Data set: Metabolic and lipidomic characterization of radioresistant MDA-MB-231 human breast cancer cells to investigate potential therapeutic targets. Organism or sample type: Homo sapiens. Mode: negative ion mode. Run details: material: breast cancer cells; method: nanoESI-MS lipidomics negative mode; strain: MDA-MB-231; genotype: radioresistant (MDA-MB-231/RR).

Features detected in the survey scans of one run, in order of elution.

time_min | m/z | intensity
1.90 | 748.7 | 4.8e3
1.90 | 719.7 | 3.0e3
1.90 | 764.5 | 2.9e3
1.90 | 567.1 | 5.4e3
1.90 | 624.5 | 2.8e3
1.90 | 604.4 | 2.7e3
1.90 | 600.4 | 2.4e3
1.90 | 608.0 | 6.0e3
1.90 | 593.2 | 4.0e3
1.90 | 774.5 | 3.2e3
1.90 | 762.1 | 2.9e3
1.91 | 598.6 | 2.9e3
1.91 | 861.7 | 2.7e3
1.91 | 578.3 | 5.2e3
1.91 | 595.2 | 4.6e3
1.91 | 818.4 | 4.4e3
1.91 | 722.7 | 3.5e3
1.91 | 835.6 | 3.5e3
1.91 | 633.2 | 3.4e3
1.91 | 766.6 | 3.1e3
1.91 | 792.5 | 3.0e3
1.91 | 1088.1 | 2.6e3
1.91 | 1068.7 | 2.6e3
1.91 | 1014.7 | 2.5e3
1.91 | 616.1 | 5.7e3
1.91 | 718.6 | 5.3e3
1.91 | 560.0 | 5.2e3
1.91 | 887.6 | 4.9e3
1.91 | 744.7 | 2.8e3
1.91 | 746.4 | 2.7e3
1.91 | 761.5 | 6.2e3
1.91 | 616.2 | 5.1e3
1.91 | 540.1 | 4.1e3
1.91 | 749.5 | 3.2e3
1.91 | 831.7 | 3.2e3
1.91 | 863.8 | 3.1e3
1.91 | 832.3 | 2.8e3
1.91 | 605.8 | 2.8e3
1.91 | 721.6 | 2.6e3
1.91 | 625.9 | 3.0e3
1.91 | 775.7 | 2.5e3
1.92 | 551.0 | 4.0e3
1.92 | 836.6 | 2.6e3
1.92 | 582.1 | 5.9e3
1.92 | 576.4 | 3.5e3
1.92 | 589.3 | 3.5e3
1.92 | 637.2 | 2.7e3
1.92 | 613.4 | 4.1e3
1.92 | 597.4 | 3.5e3
1.92 | 783.9 | 4.2e3
1.92 | 593.3 | 3.6e3
1.92 | 807.8 | 6.4e3
1.92 | 508.9 | 5.5e3
1.92 | 535.7 | 5.2e3
1.92 | 606.3 | 4.9e3
1.92 | 666.2 | 2.7e3
1.93 | 760.7 | 5.1e3
1.93 | 887.7 | 3.6e3
1.93 | 1068.9 | 2.7e3
1.93 | 552.2 | 3.6e3
1.93 | 608.6 | 6.6e3
1.93 | 805.4 | 2.9e3
1.93 | 861.6 | 2.6e3
1.93 | 592.5 | 4.5e3
1.93 | 596.5 | 4.1e3
1.93 | 758.4 | 3.3e3
1.93 | 886.3 | 3.2e3
1.93 | 551.6 | 2.7e3
1.94 | 511.2 | 5.4e3
1.94 | 549.4 | 2.6e3
1.94 | 759.7 | 5.8e3
1.94 | 538.5 | 4.8e3
1.94 | 863.6 | 3.7e3
1.94 | 832.3 | 2.5e3
1.94 | 612.9 | 4.6e3
1.94 | 809.2 | 4.0e3
1.94 | 806.8 | 3.7e3
1.94 | 579.7 | 2.8e3
1.94 | 1037.6 | 2.6e3
1.94 | 558.6 | 6.3e3
1.94 | 718.5 | 5.9e3
1.94 | 808.7 | 4.5e3
1.95 | 610.2 | 6.3e3
1.95 | 552.4 | 3.4e3
1.95 | 819.6 | 3.1e3
1.95 | 749.6 | 3.1e3
1.95 | 834.7 | 2.7e3
1.95 | 635.2 | 2.6e3
1.95 | 601.3 | 2.5e3
1.95 | 578.2 | 6.3e3
1.95 | 595.4 | 4.2e3
1.95 | 806.5 | 3.2e3
1.95 | 613.2 | 4.2e3
1.95 | 790.7 | 3.8e3
1.95 | 615.5 | 2.9e3
1.96 | 761.5 | 5.3e3
1.96 | 600.1 | 4.2e3
1.96 | 630.3 | 3.5e3
1.96 | 774.5 | 3.1e3
1.96 | 512.0 | 2.9e3
1.96 | 776.7 | 2.7e3
1.96 | 716.4 | 2.6e3
1.96 | 557.3 | 4.7e3
1.96 | 509.5 | 3.9e3
1.96 | 606.1 | 3.9e3
1.96 | 577.1 | 3.5e3
1.96 | 576.2 | 3.9e3
1.96 | 810.4 | 3.2e3
1.96 | 835.0 | 2.6e3
1.97 | 510.7 | 3.9e3
1.97 | 835.7 | 2.7e3
1.97 | 749.8 | 2.7e3
1.97 | 1090.0 | 2.6e3
1.97 | 600.6 | 2.4e3
1.98 | 579.4 | 4.0e3
1.98 | 583.5 | 6.1e3
1.98 | 567.6 | 3.9e3
1.98 | 612.9 | 5.7e3
1.98 | 790.4 | 4.5e3
1.98 | 820.5 | 2.7e3
